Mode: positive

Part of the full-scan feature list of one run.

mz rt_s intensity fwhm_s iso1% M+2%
102.129 978 3.7e1 8 - -
652.676 978 2.9e1 5 - -
569.594 978 2.5e1 4 - -
492.459 978 1.7e1 5 - -
547.497 978 1.4e1 6 - -
511.499 978 1.3e1 3 - -
642.593 978 2.4e1 3 - -
217.110 978 1.8e1 7 - -
636.647 979 4.4e1 18 - -
540.546 979 3.1e1 3 - -
525.521 979 2.1e1 8 - -
518.471 979 1.7e1 4 - -
142.998 979 1.5e1 4 - -
602.575 979 2.9e1 6 - -
453.787 979 2.7e1 8 - -
927.260 979 1.6e1 6 - -
142.098 979 1.2e1 4 - -
538.545 980 4.6e1 13 - -
648.636 980 4.5e1 6 - -
630.599 980 3.7e1 20 - -
638.659 980 3.3e1 4 - -
563.547 980 1.9e1 5 - -
686.667 980 1.9e1 7 - -
113.965 980 1.8e1 6 - -
625.656 980 1.2e1 4 - -
929.253 980 8.1e0 4 - -
137.970 980 8.1e0 5 - -
527.436 980 6.1e0 4 - -
574.533 980 3.6e1 8 - -
674.673 980 2.3e1 5 - -
506.474 980 2.2e1 7 - -
170.102 980 1.7e1 4 - -
149.027 980 1.4e1 12 - -
712.671 980 1.2e1 5 - -
706.726 980 1.1e1 4 - -
522.502 981 3.4e1 3 - -
664.674 981 3.2e1 14 - -
579.576 981 3.1e1 4 - -
565.565 981 3.0e1 4 - -
635.627 981 2.5e1 8 - -
656.614 981 2.5e1 4 - -
589.574 981 2.0e1 8 - -
638.219 981 1.2e1 4 - -
124.092 981 1.0e1 4 - -
693.616 981 7.1e0 3 - -
588.554 982 3.5e1 13 - -
273.177 982 3.3e1 9 - -
624.654 982 2.7e1 7 - -
632.622 982 4.2e1 6 60 -
616.591 982 3.8e1 9 - -
548.525 982 3.4e1 7 - -
706.711 982 1.8e1 6 - -
610.620 983 3.9e1 4 - -
406.333 983 2.9e1 10 - -
549.523 983 2.2e1 6 - -
700.669 983 1.4e1 6 - -
497.482 983 1.3e1 5 - -
229.140 983 1.1e1 5 - -
726.691 983 1.0e1 6 - -
102.091 983 2.2e1 3 - -
634.642 984 4.4e1 5 - -
562.541 984 4.0e1 12 - -
650.660 984 3.6e1 4 - -
553.553 984 2.7e1 7 - -
494.472 984 2.1e1 12 - -
514.544 984 2.0e1 8 - -
597.599 984 1.9e1 6 - -
506.462 984 1.6e1 4 - -
157.085 984 1.5e1 5 - -
454.445 984 8.1e0 7 - -
605.598 984 2.8e1 4 - -
140.999 984 2.5e1 6 - -
670.628 984 2.0e1 3 - -
170.097 984 1.6e1 6 - -
485.369 984 9.1e0 5 - -
596.621 985 4.0e1 5 - -
184.989 985 3.8e1 5 - -
581.577 985 2.9e1 6 - -
105.958 985 2.7e1 11 - -
217.113 985 2.5e1 6 - -
674.663 985 2.3e1 6 - -
659.644 985 2.1e1 4 - -
241.894 985 2.0e1 7 - -
443.334 985 1.7e1 5 - -
472.501 985 7.1e0 5 - -
602.567 985 3.5e1 7 - -
626.197 985 1.4e1 4 - -
142.988 985 1.3e1 3 - -
470.481 985 1.0e1 3 - -
259.171 985 9.1e0 4 - -
523.846 985 7.4e0 5 - -
660.651 986 3.3e1 7 - -
391.296 986 1.6e1 4 - -
639.669 986 1.4e1 7 - -
793.557 986 1.2e1 4 - -
527.549 986 1.0e1 4 - -
621.336 986 9.1e0 4 - -
617.572 986 2.7e1 5 - -
496.489 986 2.7e1 4 - -
548.535 986 2.4e1 5 - -
182.197 986 2.3e1 5 - -
601.555 986 1.3e1 4 - -
171.160 986 1.1e1 5 - -
640.207 986 1.0e1 5 - -
511.498 987 1.4e1 3 - -
928.226 987 1.2e1 3 - -
519.471 987 1.1e1 5 - -
495.479 987 1.1e1 5 - -
590.573 987 4.2e1 4 - -
648.652 987 4.0e1 9 - -
548.518 987 3.8e1 7 - -
522.512 987 3.1e1 5 - -
607.596 987 2.7e1 7 - -
690.697 987 2.5e1 8 - -
598.531 987 1.5e1 3 - -
744.602 987 1.5e1 5 - -
681.721 987 1.2e1 3 - -
490.832 987 1.1e1 4 - -
492.453 987 9.1e0 5 - -
564.554 988 4.5e1 12 - -
568.591 988 4.2e1 12 - -
632.610 988 3.6e1 3 - -
690.678 988 2.3e1 5 - -
498.511 988 1.8e1 5 - -
140.962 988 7.5e0 5 - -
624.209 988 1.9e1 8 - -
523.508 988 1.5e1 10 - -
717.700 988 1.3e1 3 - -
110.520 988 6.0e0 5 - -
646.631 989 4.5e1 10 - -
658.640 989 2.5e1 7 - -
339.342 989 1.6e1 12 - -
756.715 989 6.1e0 4 - -
141.002 989 2.4e1 4 - -
589.549 989 2.0e1 5 - -
710.649 989 1.3e1 4 - -
598.654 989 9.1e0 4 - -
648.647 990 3.8e1 11 - -
666.679 990 2.7e1 3 - -
927.235 990 1.5e1 5 - -
720.699 990 9.0e0 5 - -
392.305 990 8.1e0 5 - -
596.611 990 4.1e1 9 - -
610.630 990 3.4e1 8 - -
572.499 990 2.0e1 3 - -
638.220 990 1.0e1 5 - -
170.988 990 7.1e0 5 - -
567.574 991 2.9e1 4 - -
637.638 991 1.8e1 5 - -
575.541 991 1.6e1 5 - -
142.993 991 1.4e1 6 - -
399.302 991 1.1e1 6 - -
286.907 991 6.1e0 6 - -
338.345 991 4.4e1 2 - -
595.611 991 3.1e1 6 - -
496.483 991 1.7e1 3 - -
640.676 991 1.2e1 4 - -
113.015 991 6.1e0 4 - -
638.654 992 2.9e1 4 - -
597.616 992 1.2e1 3 - -
544.491 992 1.1e1 3 - -
618.599 992 4.4e1 8 - -
630.610 992 2.9e1 4 - -
662.670 992 2.9e1 8 - -
581.583 992 2.5e1 5 - -
170.099 992 1.3e1 5 - -
513.524 992 1.3e1 5 - -
607.591 993 2.5e1 4 - -
688.669 993 1.8e1 7 - -
522.509 993 3.3e1 15 - -
184.990 993 3.2e1 6 - -
510.502 993 2.9e1 4 - -
526.539 993 2.8e1 6 - -
453.792 993 2.3e1 5 - -
525.534 993 1.6e1 4 - -
746.765 993 6.7e0 5 - -
507.478 994 1.5e1 6 - -
681.726 994 1.2e1 5 - -
682.656 994 1.1e1 4 - -
540.554 994 3.7e1 11 - -
616.583 994 3.2e1 3 - -
676.684 994 2.1e1 7 - -
140.995 994 1.9e1 5 - -
182.194 995 4.4e1 7 - -
632.609 995 3.5e1 8 - -
624.635 995 3.1e1 5 - -
649.652 995 2.0e1 4 - -
241.891 995 1.2e1 4 - -
680.714 995 1.2e1 6 - -
443.337 995 8.1e0 5 - -
100.092 995 7.1e0 5 - -
590.564 995 3.8e1 10 - -
103.960 995 3.2e1 46 - -
583.597 995 2.2e1 3 - -
706.703 995 1.9e1 4 - -
589.553 995 1.8e1 4 - -
518.484 995 1.4e1 5 - -
732.734 995 9.8e0 4 - -
142.098 995 7.1e0 5 - -
550.542 996 4.1e1 10 - -
